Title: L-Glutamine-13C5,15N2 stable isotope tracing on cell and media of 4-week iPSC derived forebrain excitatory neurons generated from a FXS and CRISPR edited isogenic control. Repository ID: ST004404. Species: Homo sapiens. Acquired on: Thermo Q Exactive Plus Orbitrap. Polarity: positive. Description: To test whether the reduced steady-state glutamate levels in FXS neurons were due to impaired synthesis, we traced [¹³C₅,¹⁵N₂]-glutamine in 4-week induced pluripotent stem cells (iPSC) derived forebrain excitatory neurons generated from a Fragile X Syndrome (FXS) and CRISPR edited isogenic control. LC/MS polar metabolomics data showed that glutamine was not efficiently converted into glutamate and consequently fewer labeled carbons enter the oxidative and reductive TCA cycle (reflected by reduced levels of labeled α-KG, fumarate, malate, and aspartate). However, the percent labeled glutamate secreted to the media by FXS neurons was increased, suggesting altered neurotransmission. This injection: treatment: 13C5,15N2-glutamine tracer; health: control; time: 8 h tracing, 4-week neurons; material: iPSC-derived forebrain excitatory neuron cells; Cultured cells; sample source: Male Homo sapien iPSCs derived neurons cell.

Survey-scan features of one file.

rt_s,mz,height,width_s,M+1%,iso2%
292,120.077,1.0e6,13,-,-
295,276.144,9.3e7,21,13,1
295,121.084,9.4e6,7,-,-
295,230.139,2.9e6,20,15,-
295,248.149,2.2e6,20,-,-
295,139.123,8.8e5,136,-,-
295,330.076,8.2e5,21,-,-
296,294.155,2.7e8,23,13,2
296,258.134,3.6e6,20,14,-
296,74.061,7.7e5,63,-,-
297,88.076,3.7e6,18,-,-
297,371.086,3.4e6,18,14,-
297,277.141,1.6e6,20,-,-
299,330.060,2.7e8,18,10,2
299,659.112,7.0e6,17,29,7
299,295.152,3.1e6,21,-,-
300,73.077,8.3e5,27,-,-
302,136.062,3.5e6,42,-,-
302,541.148,9.5e5,23,-,-
303,137.046,1.0e7,13,-,-
303,174.113,2.7e6,21,9,-
303,128.107,1.2e6,21,8,-
303,551.169,1.2e6,21,29,-
305,113.108,2.0e6,6,12,-
307,169.097,1.4e6,18,10,-
309,74.097,4.9e6,31,-,-
310,253.085,1.7e6,16,12,-
310,152.071,1.1e6,18,14,-
312,212.095,1.5e7,47,7,5
312,116.071,2.7e6,20,-,-
312,72.081,1.5e6,10,-,-
313,86.097,5.3e7,9,-,-
313,222.116,6.2e6,45,11,5
314,316.137,9.1e6,9,13,-
314,234.077,8.5e5,9,10,-
316,132.102,2.1e8,9,0,-
316,171.113,3.0e6,218,-,-
316,221.092,2.1e6,11,12,-
316,87.094,1.5e6,13,-,-
316,209.092,1.0e6,11,13,-
317,86.097,7.5e7,10,0,-
317,133.105,1.4e7,13,3,-
317,312.111,7.5e6,14,12,4
317,87.100,4.5e6,13,3,-
317,133.099,4.1e6,11,8,-
317,294.101,2.7e6,14,12,-
317,173.129,2.6e6,13,9,-
317,139.119,1.6e6,11,-,-
317,568.159,1.6e6,10,25,-
317,203.082,1.2e6,13,14,-
317,554.236,9.7e5,6,-,-
319,74.097,5.2e6,14,-,-
319,277.062,2.6e6,9,9,-
319,532.254,1.6e6,9,29,-
319,297.159,9.0e5,6,-,-
320,116.071,2.4e6,9,-,-
320,515.161,7.9e5,41,-,-
322,88.076,3.2e6,10,-,-
324,198.087,3.7e6,13,-,-
326,450.194,1.2e6,31,-,-
326,460.215,1.2e6,32,-,-
326,204.123,1.1e6,18,-,-
327,284.164,8.9e6,32,-,-
330,243.106,8.7e5,20,-,-
331,239.066,3.3e6,15,-,-
333,239.096,2.1e7,18,-,-
333,239.094,1.9e7,20,-,-
333,239.086,4.8e6,20,-,-
333,239.130,4.2e6,18,-,-
333,975.384,1.0e6,34,-,-
334,477.205,6.2e8,17,19,8
334,715.303,3.8e7,14,28,16
334,953.402,8.8e6,14,54,30
334,953.902,1.8e6,11,50,-
334,79.478,1.6e6,15,-,-
334,119.300,1.3e6,17,-,-
336,239.106,2.4e9,20,8,5
336,370.201,1.8e7,17,15,4
336,152.037,1.9e6,18,-,-
336,87.094,1.3e6,7,-,-
336,481.196,1.2e6,14,-,-
337,133.105,5.9e6,11,8,-
337,131.118,5.4e6,18,11,-
337,221.095,1.6e6,17,-,-
339,86.097,4.3e7,13,-,-
339,240.104,1.4e7,21,-,-
339,239.070,3.3e6,13,-,-
339,239.075,2.8e6,13,-,-
339,239.143,2.6e6,18,-,-
339,99.091,2.5e6,17,-,-
339,238.990,2.3e6,14,-,-
339,239.147,1.8e6,15,-,-
339,242.098,8.5e5,20,-,-
340,133.032,3.1e6,6,-,-
340,74.097,2.8e6,13,-,-
340,550.210,1.3e6,14,-,-
341,87.094,1.0e6,10,-,-
343,150.058,3.2e7,6,5,5
343,118.087,2.6e6,14,-,-
344,88.076,2.7e6,10,-,-
344,72.081,1.6e6,10,-,-
346,312.111,1.1e7,14,13,-
346,388.157,4.5e6,10,13,-
346,104.053,3.7e6,7,-,-
346,285.167,9.7e5,32,-,-
347,150.058,3.7e7,6,5,4
347,518.238,1.4e7,14,23,3
347,133.032,1.2e7,11,6,4
347,156.072,1.6e6,10,-,-
347,102.055,7.7e5,11,-,-
348,280.139,6.9e7,24,11,-
348,262.128,3.8e7,13,12,-
348,188.071,1.6e7,13,11,-
348,205.097,1.2e7,13,11,-
348,443.196,3.5e6,13,22,-
348,737.286,3.5e6,13,35,20
348,113.108,2.7e6,17,-,-
348,130.159,2.4e6,41,9,-
348,267.064,2.0e6,13,-,-
348,244.118,1.7e6,14,-,-
348,216.123,1.4e6,13,-,-
348,127.087,1.2e6,17,-,-
348,146.060,9.5e5,11,-,-
348,234.134,8.3e5,11,-,-
348,90.092,8.0e5,26,-,-
350,139.050,1.4e6,6,-,-
351,499.187,5.4e6,16,18,9
353,131.118,5.6e6,87,-,-
353,116.071,2.9e6,44,-,-
353,138.055,1.4e6,6,11,-
353,74.061,9.1e5,16,-,-
354,367.150,5.6e6,18,18,-
354,147.113,3.1e6,51,-,-
354,171.149,2.9e6,68,-,-
354,354.079,1.6e6,16,11,9
355,139.050,4.9e6,10,7,-
355,118.087,2.4e6,6,-,-
357,261.088,1.5e7,17,9,5
357,277.062,4.2e6,19,8,8
357,540.220,3.1e6,11,28,4
357,138.055,1.7e6,9,9,21
357,114.092,1.4e6,13,7,-
357,282.143,9.5e5,24,-,-
357,389.132,8.6e5,11,17,-
358,160.097,1.3e6,14,8,-
360,74.097,5.9e6,23,-,-
360,123.056,1.2e6,23,-,-
360,251.070,1.2e6,13,7,-
360,100.113,1.0e6,30,-,-
361,302.121,1.1e7,14,13,2
361,72.081,2.3e6,19,-,-
361,127.087,1.8e6,33,7,-
361,115.123,1.2e6,60,-,-
361,301.093,8.2e5,20,17,-
363,139.050,2.4e6,9,-,-
367,113.108,2.9e6,33,-,-
368,132.102,6.0e6,29,-,-
370,74.097,5.2e6,6,-,-
370,116.071,3.1e6,12,-,-
371,74.061,8.5e5,22,-,-
373,72.081,4.3e6,10,-,-
373,100.113,1.1e6,103,-,-
377,74.097,5.1e6,13,-,-
378,127.050,1.7e6,10,5,-
381,73.085,3.4e6,6,2,-
381,129.102,1.4e6,24,7,-
381,119.084,9.3e5,10,-,-
383,222.116,6.6e6,20,-,-
383,162.050,1.2e6,16,-,-
383,354.079,1.2e6,13,14,12
383,222.097,1.1e6,16,9,-
384,118.087,1.6e8,11,6,-
384,72.081,7.2e7,7,0,-
384,159.113,2.3e6,14,9,-
384,123.103,1.1e6,11,-,-
384,119.084,9.4e5,6,-,-
386,72.081,6.7e7,10,0,-
386,73.085,3.5e6,10,2,-
386,278.123,2.4e6,14,14,-
387,223.075,8.8e5,11,-,-
389,72.082,4.2e7,6,0,-
391,116.071,5.7e7,4,-,-
393,121.088,3.5e6,6,-,-
393,575.130,7.7e5,14,26,11
394,132.102,4.6e6,76,-,-
394,504.259,9.9e5,14,25,-
396,293.171,4.2e7,14,13,1
396,86.097,2.5e6,76,-,-
396,173.129,1.6e6,14,10,-
399,116.071,2.0e8,13,0,-
399,117.074,1.2e7,13,4,5
399,70.066,1.0e7,16,7,1
399,121.088,9.1e6,11,-,-
399,326.123,3.9e6,16,-,-
399,127.087,1.6e6,36,-,-
399,157.097,1.5e6,13,10,-
399,74.079,9.1e5,13,-,-
400,70.066,9.2e6,7,7,1
400,113.108,4.3e6,66,-,-
400,147.113,2.4e6,16,-,-
400,91.055,1.6e6,6,-,-
401,224.113,1.6e6,17,10,-
401,116.075,1.5e6,13,-,-
401,246.095,1.3e6,14,10,-
401,116.074,9.5e5,13,-,-
401,158.093,8.6e5,13,-,-
404,182.081,6.3e7,13,10,1
404,136.076,1.8e7,13,8,-
404,165.055,1.7e7,13,9,1
404,123.044,7.1e6,13,7,-
404,119.049,4.0e6,13,8,-
404,147.044,3.7e6,13,8,-
404,91.055,2.6e6,9,7,-
404,95.050,1.2e6,13,6,-
404,90.092,1.1e6,87,5,-
404,118.065,9.4e5,14,-,-
404,74.061,8.8e5,19,-,-
406,74.097,6.5e6,29,-,-
406,234.077,5.6e6,16,8,-
406,88.076,4.0e6,63,-,-
406,147.113,2.2e6,16,-,-
406,226.045,1.7e6,16,12,-
406,111.092,1.6e6,67,-,-
406,244.098,1.1e6,17,-,-
406,188.101,9.9e5,13,-,-
407,250.051,2.3e6,17,8,8
407,293.057,8.0e5,11,-,-
409,277.083,2.6e6,10,9,3
410,255.101,2.5e6,11,8,5
410,115.087,9.5e5,70,-,-
416,171.149,3.1e6,102,-,-
417,366.116,1.7e7,13,16,2
417,382.090,2.3e6,13,19,6
417,104.071,2.0e6,23,7,-
417,74.061,9.6e5,16,-,-
417,388.098,7.8e5,16,-,-
419,344.134,3.1e7,11,16,2
419,122.081,1.7e7,14,5,-
419,74.097,6.6e6,7,-,-
419,118.087,2.5e6,29,-,-
419,139.123,8.6e5,103,-,-
419,123.041,8.1e5,73,-,-
421,256.119,2.1e6,11,4,-
423,162.113,1.8e8,13,8,1
423,123.041,8.5e5,17,-,-
424,166.053,4.1e6,4,-,-
424,224.113,1.0e6,16,12,-
427,74.097,6.3e6,10,-,-
427,116.071,3.5e6,16,-,-
427,111.092,1.6e6,19,-,-
430,188.035,4.6e6,12,5,4
432,166.053,1.7e7,16,5,4
432,149.027,2.0e6,14,6,5
432,127.087,9.4e5,137,-,-
434,123.056,1.7e6,202,9,-
436,255.101,2.9e7,10,8,4
436,277.083,1.4e6,11,8,5
439,350.088,4.7e6,17,13,4
440,328.106,3.7e7,10,13,4
440,168.077,4.4e6,10,7,-
440,292.085,9.4e5,10,13,-
442,310.096,9.1e6,10,11,4
442,239.106,6.1e6,11,9,3
442,208.064,1.2e6,10,8,-
442,228.087,1.2e6,10,-,-
443,212.095,2.2e7,20,8,5
443,276.196,8.0e5,114,-,-
444,264.108,2.6e7,9,11,1
444,246.097,3.6e6,20,10,-
444,111.092,1.7e6,20,-,-
444,205.068,9.8e5,9,-,-
449,72.081,2.6e6,7,-,-
449,306.116,1.6e6,9,11,-
449,326.082,9.2e5,9,13,-
450,74.097,6.1e6,18,-,-
450,88.076,4.2e6,45,-,-
452,284.134,3.1e7,16,10,2
453,320.074,6.9e6,10,11,6
453,116.071,4.3e6,34,-,-
453,118.087,2.2e6,57,-,-
454,304.100,8.7e7,11,12,2
454,252.108,8.6e6,14,10,2
454,274.090,4.4e6,11,10,-
454,174.087,1.6e6,16,7,-
454,184.058,9.7e5,10,-,-
454,275.087,9.0e5,10,-,-
456,282.118,1.8e8,13,12,2
456,253.105,1.7e6,13,11,-
457,162.076,6.9e6,17,7,-
457,492.150,1.8e6,10,18,-
459,171.113,3.0e6,134,11,-
459,194.102,1.9e6,24,9,-
460,74.061,1.3e7,6,-,-
460,234.077,8.5e6,18,7,5
460,234.097,6.0e6,10,12,-
460,203.053,3.9e6,17,-,-
460,180.087,3.5e6,11,-,-
460,357.132,3.3e6,10,13,-
460,261.088,2.4e6,18,21,6
460,144.066,2.4e6,25,8,-
460,379.114,1.9e6,10,12,-
460,147.113,1.3e6,67,-,-
460,235.094,1.3e6,11,-,-
460,294.118,1.1e6,8,12,-
460,85.029,1.1e6,8,-,-
461,391.102,7.7e6,17,14,-
461,72.081,2.7e6,13,-,-
461,390.105,2.0e6,17,-,-
461,250.051,9.2e5,27,9,-
461,407.076,8.6e5,18,-,-
463,244.098,3.2e6,20,-,-
463,115.087,9.0e5,51,-,-
464,120.066,8.9e7,13,0,1
464,217.062,1.9e7,11,6,5
464,102.055,1.9e7,11,5,-
464,74.061,1.8e7,11,4,-
464,195.080,8.5e6,11,6,5
464,121.069,4.1e6,11,14,-
464,233.036,2.5e6,11,-,-
464,235.072,1.3e6,11,-,-
464,258.088,1.2e6,11,-,-
464,213.090,9.2e5,10,-,-
464,314.138,8.8e5,8,-,-
467,156.077,1.5e7,4,-,-
467,280.119,1.4e7,20,7,-
467,74.097,6.1e6,16,-,-
467,232.098,2.1e6,21,-,-
467,176.092,1.2e6,30,-,-
467,97.077,8.5e5,70,-,-
467,85.029,7.9e5,11,-,-
469,284.080,2.5e6,17,-,-
469,214.074,1.1e6,20,-,-
470,90.055,2.5e6,6,-,-
471,386.146,1.4e6,30,-,-
473,132.077,1.1e8,13,0,1
473,83.061,1.9e6,7,-,-
473,133.074,1.2e6,13,-,-
473,165.051,8.9e5,30,-,-
474,258.110,9.1e6,13,8,-
474,133.080,4.5e6,13,13,-
474,90.055,3.1e6,8,-,-
474,106.087,2.6e6,18,-,-
476,338.122,4.5e7,21,-,-
476,354.096,4.1e6,24,10,-
476,162.097,4.1e6,14,-,-
476,86.097,1.7e6,97,-,-
476,340.126,9.6e5,18,-,-
477,89.055,1.1e7,6,-,-
477,157.074,1.6e6,17,11,-
477,297.125,9.2e5,20,-,-
478,316.140,7.5e8,16,7,2
478,156.077,1.4e8,17,6,-
478,110.072,3.7e7,17,5,-
478,298.130,3.5e7,23,7,1
478,315.137,1.6e7,13,-,-
478,315.143,1.0e7,16,-,-
478,196.098,7.5e6,11,-,-
478,136.077,4.4e6,10,-,-
478,83.061,2.6e6,8,-,-
478,95.061,2.1e6,20,-,-
478,314.147,1.7e6,13,-,-
478,79.034,1.6e6,11,-,-
478,131.066,1.4e6,11,-,-
478,93.045,1.2e6,16,-,-
478,262.095,9.6e5,21,-,-
480,309.129,8.5e6,13,13,12
480,178.074,3.7e6,13,-,-
480,310.126,3.7e6,14,18,14
480,339.125,3.3e6,21,-,-
480,504.189,1.5e6,24,-,-
480,314.133,1.3e6,13,-,-
480,300.119,1.2e6,13,-,-
480,337.118,1.1e6,18,-,-
480,313.137,8.7e5,16,-,-
480,526.172,8.4e5,20,-,-
481,318.129,2.9e7,18,15,2
481,130.050,1.9e6,6,-,-
481,198.087,1.4e6,23,20,-
483,89.055,5.8e7,6,-,-
483,136.077,3.2e6,10,-,-
483,156.091,1.2e6,7,-,-
484,138.068,1.5e6,6,-,-
484,111.056,1.1e6,66,-,-
485,413.213,2.7e7,11,19,3
485,153.090,8.4e6,7,-,-
487,84.045,1.5e6,17,-,-
488,89.055,1.2e8,14,-,-
488,177.090,3.2e7,8,3,1
488,154.080,3.3e6,11,-,-
488,136.071,1.1e6,14,-,-
488,154.078,9.4e5,16,-,-
490,251.160,6.7e6,11,13,-
490,130.050,5.7e6,10,14,8
490,147.076,5.2e6,13,15,17
490,107.066,2.3e6,14,-,-
490,131.047,1.8e6,13,-,-
490,88.058,1.6e6,13,-,-
490,152.093,1.4e6,14,-,-
491,154.087,5.0e8,16,0,1
491,136.064,4.2e8,16,0,1
